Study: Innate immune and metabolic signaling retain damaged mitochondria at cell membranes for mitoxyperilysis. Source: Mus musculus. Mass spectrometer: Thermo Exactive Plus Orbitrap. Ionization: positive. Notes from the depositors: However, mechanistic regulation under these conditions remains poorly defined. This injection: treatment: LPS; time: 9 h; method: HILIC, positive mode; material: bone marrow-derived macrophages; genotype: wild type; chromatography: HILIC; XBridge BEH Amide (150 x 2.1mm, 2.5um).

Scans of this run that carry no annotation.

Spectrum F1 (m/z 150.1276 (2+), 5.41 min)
56.0498, 1; 58.0654, 1;
70.0652, 1; 79.0542, 1;
94.0651, 1; 95.0855, 1;
105.0699, 3; 106.0652, 1;
107.0855, 2; 108.0808, 3;
109.0886, 6; 120.0808, 1;
121.0886, 2; 122.0965, 3;
134.0965, 1; 135.1043, 14;
148.1121, 2; 150.1278, 100

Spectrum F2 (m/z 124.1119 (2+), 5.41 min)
68.0496, 5; 79.0542, 8;
80.0495, 20; 81.0528, 57;
81.0699, 15; 94.0651, 4;
95.0729, 4; 96.0444, 5;
96.0807, 10; 97.0478, 15;
107.0320, 7; 124.1121, 100

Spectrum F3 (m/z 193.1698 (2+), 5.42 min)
108.0807, 3; 122.0965, 3;
150.1278, 77; 152.1434, 100;
193.1700, 9

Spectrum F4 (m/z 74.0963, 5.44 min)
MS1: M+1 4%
74.0964, 100

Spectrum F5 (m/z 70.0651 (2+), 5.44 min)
53.0389, 1; 55.0420, 4;
68.0496, 6; 70.0652, 100

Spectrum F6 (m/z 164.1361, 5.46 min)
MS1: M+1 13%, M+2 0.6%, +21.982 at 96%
80.0495, 4; 123.0553, 100

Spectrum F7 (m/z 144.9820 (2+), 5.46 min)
58.0654, 56; 62.9292, 13;
72.0808, 6; 100.1120, 100;
101.1154, 4; 103.9555, 4;
121.9661, 85

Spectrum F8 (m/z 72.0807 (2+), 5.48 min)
55.0546, 4; 57.0575, 1;
72.0808, 100

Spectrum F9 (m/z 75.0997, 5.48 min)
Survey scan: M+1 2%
75.0998, 100

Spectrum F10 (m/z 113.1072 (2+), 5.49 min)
56.0498, 5; 58.0654, 5;
70.0652, 97; 72.0808, 6;
79.0542, 3; 81.0573, 3;
96.0807, 100; 113.1073, 72

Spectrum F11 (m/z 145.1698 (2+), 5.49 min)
58.0654, 55; 62.9292, 14;
72.0808, 7; 100.1120, 100;
101.1154, 5; 103.9554, 4;
121.9661, 95; 145.1699, 18

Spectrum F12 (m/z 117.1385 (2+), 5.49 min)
58.0654, 67; 72.0808, 65;
73.0841, 56; 100.1120, 100;
117.1386, 28

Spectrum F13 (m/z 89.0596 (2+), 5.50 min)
52.5053, 3; 55.0546, 19;
56.7537, 3; 60.8784, 3;
62.1271, 3; 63.6764, 3;
66.4075, 3; 67.3842, 3;
70.0548, 3; 70.0566, 3;
71.0685, 30; 72.0444, 24;
72.0808, 70; 76.8690, 3;
84.5380, 3; 89.0597, 100;
107.5211, 3; 108.1086, 3

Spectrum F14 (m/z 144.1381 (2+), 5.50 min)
58.0654, 15; 72.0808, 33;
100.1120, 100; 144.1383, 31

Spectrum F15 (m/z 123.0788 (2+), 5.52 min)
78.0338, 7; 80.0494, 100;
82.0525, 17; 96.0443, 23;
106.0287, 9

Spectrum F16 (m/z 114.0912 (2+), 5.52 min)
55.0545, 1; 58.0654, 3;
68.0496, 1; 69.0699, 4;
70.0652, 6; 71.0491, 1;
71.0685, 2; 72.0808, 18;
79.0542, 5; 86.0600, 5;
86.0964, 2; 96.0807, 4;
97.0648, 1; 97.0841, 3;
114.0913, 100

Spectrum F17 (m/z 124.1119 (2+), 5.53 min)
56.0498, 2; 68.0496, 4;
70.0652, 3; 79.0542, 7;
80.0494, 5; 81.0528, 17;
81.0699, 14; 82.0651, 5;
83.0560, 2; 83.0602, 5;
94.0651, 4; 95.0729, 5;
96.0807, 9; 97.0477, 4;
107.0855, 2; 109.0886, 2;
122.0964, 3; 124.1120, 100

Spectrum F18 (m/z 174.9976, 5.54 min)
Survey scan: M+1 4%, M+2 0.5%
62.9819, 100; 88.0215, 7;
130.0321, 7; 131.0082, 4;
174.9978, 21

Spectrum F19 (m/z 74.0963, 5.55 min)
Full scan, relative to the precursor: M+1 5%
74.0964, 100

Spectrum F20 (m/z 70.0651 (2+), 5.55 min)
53.0389, 1; 55.0420, 5;
68.0496, 5; 70.0652, 100

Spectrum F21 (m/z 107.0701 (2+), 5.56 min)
63.0443, 5; 66.0340, 41;
79.0544, 7; 89.0597, 100;
91.0543, 20; 105.0699, 6;
107.0733, 4; 114.8548, 4

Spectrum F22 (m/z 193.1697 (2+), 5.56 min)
150.1277, 78; 152.1434, 100;
193.1699, 8

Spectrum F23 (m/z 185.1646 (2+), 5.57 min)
58.0654, 10; 70.0652, 15;
72.0808, 100; 96.0807, 6;
97.0761, 5; 98.0963, 15;
112.0994, 12; 114.0913, 48;
124.1120, 7; 141.1386, 91;
142.1228, 17; 168.1384, 19;
185.1648, 47

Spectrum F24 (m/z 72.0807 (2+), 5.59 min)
55.0545, 3; 57.0576, 1;
72.0808, 100

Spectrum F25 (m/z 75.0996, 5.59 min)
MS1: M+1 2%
75.0553, 1; 75.0998, 100

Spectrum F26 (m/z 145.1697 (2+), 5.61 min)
58.0654, 53; 62.9292, 14;
72.0808, 7; 100.1120, 93;
101.1154, 7; 103.9555, 4;
121.9661, 100; 145.1700, 16

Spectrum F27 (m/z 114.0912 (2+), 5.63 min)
55.0546, 2; 58.0654, 5;
68.0496, 1; 69.0699, 4;
70.0652, 9; 71.0685, 3;
72.0808, 27; 79.0542, 4;
86.0600, 8; 86.0964, 3;
96.0807, 5; 97.0648, 1;
97.0841, 4; 114.0914, 100

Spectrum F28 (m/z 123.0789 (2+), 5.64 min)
78.0338, 5; 80.0494, 64;
82.0525, 100; 96.0443, 16;
106.0287, 6; 123.0788, 5

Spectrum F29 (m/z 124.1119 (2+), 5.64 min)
56.0497, 2; 68.0495, 3;
70.0651, 1; 79.0543, 8;
80.0494, 3; 81.0529, 6;
81.0698, 15; 82.0525, 3;
82.0650, 4; 83.0239, 4;
83.0559, 7; 83.0603, 10;
94.0651, 3; 95.0728, 4;
96.0807, 10; 107.0855, 2;
122.0964, 4; 124.1121, 100

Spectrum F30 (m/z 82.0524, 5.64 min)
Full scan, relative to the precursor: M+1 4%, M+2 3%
54.0341, 43; 55.0375, 100;
67.0291, 13; 82.0526, 92

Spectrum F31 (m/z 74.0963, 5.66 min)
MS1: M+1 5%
74.0964, 100

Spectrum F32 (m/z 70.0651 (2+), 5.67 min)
53.0389, 1; 55.0420, 5;
68.0496, 6; 70.0652, 100

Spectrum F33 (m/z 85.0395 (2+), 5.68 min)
58.0654, 1; 68.0495, 1;
85.0396, 100

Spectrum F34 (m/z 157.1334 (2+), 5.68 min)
58.0654, 100; 59.0687, 50;
70.0652, 6; 72.0808, 4;
83.0491, 6; 84.0525, 7;
86.0964, 3; 96.0807, 5;
113.1073, 30; 157.1339, 6

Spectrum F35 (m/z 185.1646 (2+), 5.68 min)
58.0654, 8; 70.0652, 20;
72.0808, 100; 96.0807, 7;
97.0760, 6; 98.0963, 19;
112.0996, 11; 114.0914, 63;
140.1071, 6; 141.1386, 83;
142.1227, 20; 168.1384, 19;
185.1648, 42

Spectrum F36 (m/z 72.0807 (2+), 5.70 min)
55.0420, 1; 55.0546, 3;
57.0576, 1; 72.0808, 100

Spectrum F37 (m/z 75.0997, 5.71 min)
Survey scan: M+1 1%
58.0290, 1; 75.0998, 100

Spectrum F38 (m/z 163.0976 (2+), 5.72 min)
54.0342, 100; 55.0545, 6;
57.0702, 16; 81.0447, 67;
82.0526, 6; 89.0596, 15;
101.0961, 3; 122.0713, 56;
123.0791, 4; 136.0870, 4;
140.0819, 5; 163.0978, 23

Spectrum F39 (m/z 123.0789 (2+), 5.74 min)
80.0494, 22; 82.0525, 100;
96.0443, 5; 123.0789, 5

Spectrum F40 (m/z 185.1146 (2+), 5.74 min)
58.0654, 7; 70.0652, 17;
72.0808, 100; 96.0808, 7;
97.0760, 6; 98.0964, 18;
112.0995, 11; 114.0914, 50;
126.1278, 4; 141.1387, 81;
142.1225, 16; 168.1383, 18;
185.1148, 84

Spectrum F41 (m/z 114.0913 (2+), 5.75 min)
55.0545, 3; 58.0654, 8;
68.0496, 1; 69.0699, 3;
70.0652, 12; 71.0685, 3;
72.0808, 37; 79.0542, 4;
86.0600, 11; 86.0964, 4;
96.0807, 5; 97.0648, 2;
97.0841, 5; 114.0913, 100

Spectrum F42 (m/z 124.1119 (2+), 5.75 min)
79.0542, 4; 81.0699, 17;
82.0525, 15; 83.0240, 14;
83.0560, 15; 83.0603, 37;
96.0807, 10; 124.1121, 100

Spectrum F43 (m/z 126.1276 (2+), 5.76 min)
55.0546, 2; 56.0498, 6;
58.0654, 1; 59.0606, 3;
68.0496, 2; 70.0652, 3;
72.0808, 2; 81.0447, 2;
81.0699, 2; 82.0651, 2;
84.0808, 4; 85.0396, 3;
85.0760, 3; 96.0807, 4;
97.0886, 5; 98.0964, 5;
109.0761, 9; 126.1277, 100

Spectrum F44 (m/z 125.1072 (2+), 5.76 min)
55.0545, 1; 56.0498, 1;
69.0699, 1; 70.0651, 1;
79.0542, 1; 81.0699, 1;
82.0651, 2; 82.0732, 2;
83.0559, 1; 83.0603, 6;
84.0556, 1; 84.0637, 3;
84.0808, 14; 96.0806, 1;
97.0760, 3; 108.0808, 2;
110.0837, 1; 125.1073, 100

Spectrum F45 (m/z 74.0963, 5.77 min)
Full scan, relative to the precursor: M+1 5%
74.0964, 100

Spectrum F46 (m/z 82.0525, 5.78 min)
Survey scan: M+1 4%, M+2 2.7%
54.0342, 62; 55.0375, 52;
70.0141, 34; 82.0525, 100

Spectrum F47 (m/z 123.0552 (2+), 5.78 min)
80.0494, 9; 82.0525, 61;
96.0444, 2; 123.0553, 100

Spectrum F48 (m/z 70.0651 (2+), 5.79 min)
53.0389, 1; 55.0420, 5;
68.0496, 6; 70.0652, 100

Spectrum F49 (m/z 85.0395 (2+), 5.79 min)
68.0496, 1; 85.0396, 100

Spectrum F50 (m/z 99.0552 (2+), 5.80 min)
55.0375, 4; 55.0545, 3;
56.0498, 9; 57.0450, 24;
57.0531, 4; 58.0290, 38;
58.0527, 4; 58.0653, 4;
70.0651, 5; 71.0491, 3;
71.0603, 4; 71.0685, 9;
72.0444, 29; 81.0698, 4;
82.0481, 13; 82.0651, 6;
82.0730, 2; 99.0553, 100

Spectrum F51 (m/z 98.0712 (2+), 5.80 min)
54.0342, 17; 55.0545, 4;
56.0372, 4; 56.0498, 19;
57.0212, 4; 57.0450, 23;
69.0574, 5; 70.0652, 40;
71.0604, 3; 79.0542, 4;
81.0447, 63; 81.0699, 7;
98.0713, 100

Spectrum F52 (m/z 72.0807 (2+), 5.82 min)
55.0546, 2; 57.0576, 1;
72.0808, 100

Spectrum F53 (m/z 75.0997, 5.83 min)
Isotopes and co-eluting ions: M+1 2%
58.0290, 1; 75.0998, 100

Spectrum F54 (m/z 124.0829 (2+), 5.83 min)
68.0495, 11; 73.8112, 12;
79.0542, 25; 80.0494, 14;
81.0699, 52; 82.0525, 27;
82.0651, 15; 83.0239, 33;
83.0560, 50; 83.0603, 100;
95.0730, 14; 96.0807, 21

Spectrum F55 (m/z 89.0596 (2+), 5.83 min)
50.9316, 4; 59.7953, 3;
62.7310, 4; 70.8100, 4;
71.0686, 15; 71.3582, 4;
72.0445, 24; 72.0809, 23;
89.0596, 100; 94.0534, 4;
99.5841, 4

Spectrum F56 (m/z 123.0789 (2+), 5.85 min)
80.0494, 9; 82.0525, 100;
123.0790, 5

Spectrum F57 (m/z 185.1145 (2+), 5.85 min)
58.0654, 7; 70.0652, 14;
72.0808, 100; 96.0807, 7;
97.0759, 5; 98.0964, 17;
112.0994, 12; 114.0913, 49;
126.1276, 4; 140.1069, 5;
141.1386, 70; 142.1227, 16;
168.1383, 17; 185.1148, 50

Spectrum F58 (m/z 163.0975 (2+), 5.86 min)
54.0342, 100; 55.0546, 5;
57.0702, 12; 81.0447, 73;
82.0525, 5; 89.0597, 10;
122.0712, 59; 123.0791, 3;
136.0870, 4; 140.0820, 5;
163.0978, 29

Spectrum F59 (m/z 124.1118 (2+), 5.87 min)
79.0542, 8; 81.0699, 14;
82.0525, 12; 83.0239, 11;
83.0559, 21; 83.0603, 41;
96.0807, 9; 124.1121, 100

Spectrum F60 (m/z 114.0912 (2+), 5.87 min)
55.0545, 3; 58.0654, 7;
69.0699, 3; 70.0652, 11;
71.0685, 4; 72.0808, 39;
74.0474, 2; 79.0542, 3;
86.0600, 12; 86.0964, 4;
96.0807, 5; 97.0648, 2;
97.0841, 5; 114.0913, 100

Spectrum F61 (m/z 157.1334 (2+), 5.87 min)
58.0654, 100; 59.0687, 51;
70.0652, 8; 72.0808, 7;
83.0491, 6; 84.0525, 7;
86.0964, 4; 96.0807, 6;
113.1073, 42; 157.1338, 10

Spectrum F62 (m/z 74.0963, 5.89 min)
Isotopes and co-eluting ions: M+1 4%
74.0964, 100

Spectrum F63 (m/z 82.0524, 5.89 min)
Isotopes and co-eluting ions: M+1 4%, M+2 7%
54.0341, 26; 55.0375, 100;
67.0292, 17; 82.0525, 90

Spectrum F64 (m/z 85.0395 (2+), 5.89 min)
85.0396, 100; 85.0760, 2

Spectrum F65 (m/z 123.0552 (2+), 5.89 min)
80.0494, 8; 82.0525, 73;
96.0444, 2; 123.0552, 100

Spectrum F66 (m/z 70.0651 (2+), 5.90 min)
53.0389, 1; 55.0419, 5;
68.0496, 7; 70.0652, 100

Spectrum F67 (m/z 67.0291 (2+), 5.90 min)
67.0292, 100; 67.0543, 2

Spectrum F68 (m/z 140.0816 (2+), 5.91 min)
57.0450, 6; 58.0290, 100;
70.0652, 3; 81.0209, 6;
96.0807, 4; 97.0760, 6;
98.0712, 39; 98.0793, 8;
98.0964, 7; 99.0552, 42;
99.0997, 7; 111.0916, 4;
112.0949, 8; 122.0712, 20;
140.0818, 33

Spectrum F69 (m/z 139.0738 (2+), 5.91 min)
55.0545, 4; 56.0498, 3;
57.0212, 3; 70.0652, 21;
81.0699, 8; 84.0807, 8;
94.0652, 6; 96.0807, 27;
97.0760, 100; 98.0474, 20;
98.0964, 71; 110.0838, 12;
111.0916, 74; 122.0964, 19;
124.0995, 13; 139.0743, 4

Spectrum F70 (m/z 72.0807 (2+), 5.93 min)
55.0546, 2; 57.0575, 1;
72.0808, 100

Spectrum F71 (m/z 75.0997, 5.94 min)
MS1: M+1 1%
58.0290, 1; 75.0998, 100

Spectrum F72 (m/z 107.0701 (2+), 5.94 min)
66.0340, 100; 79.0541, 4;
80.0495, 3; 89.0597, 34;
91.0542, 4

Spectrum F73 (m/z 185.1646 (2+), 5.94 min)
58.0654, 8; 70.0652, 14;
72.0808, 100; 96.0807, 7;
97.0760, 4; 98.0964, 19;
112.0994, 9; 114.0913, 50;
124.1120, 4; 126.1277, 6;
140.1072, 4; 141.1386, 65;
142.1227, 16; 168.1383, 18;
185.1648, 32

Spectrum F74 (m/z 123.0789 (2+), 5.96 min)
80.0494, 11; 82.0525, 100;
123.0790, 5
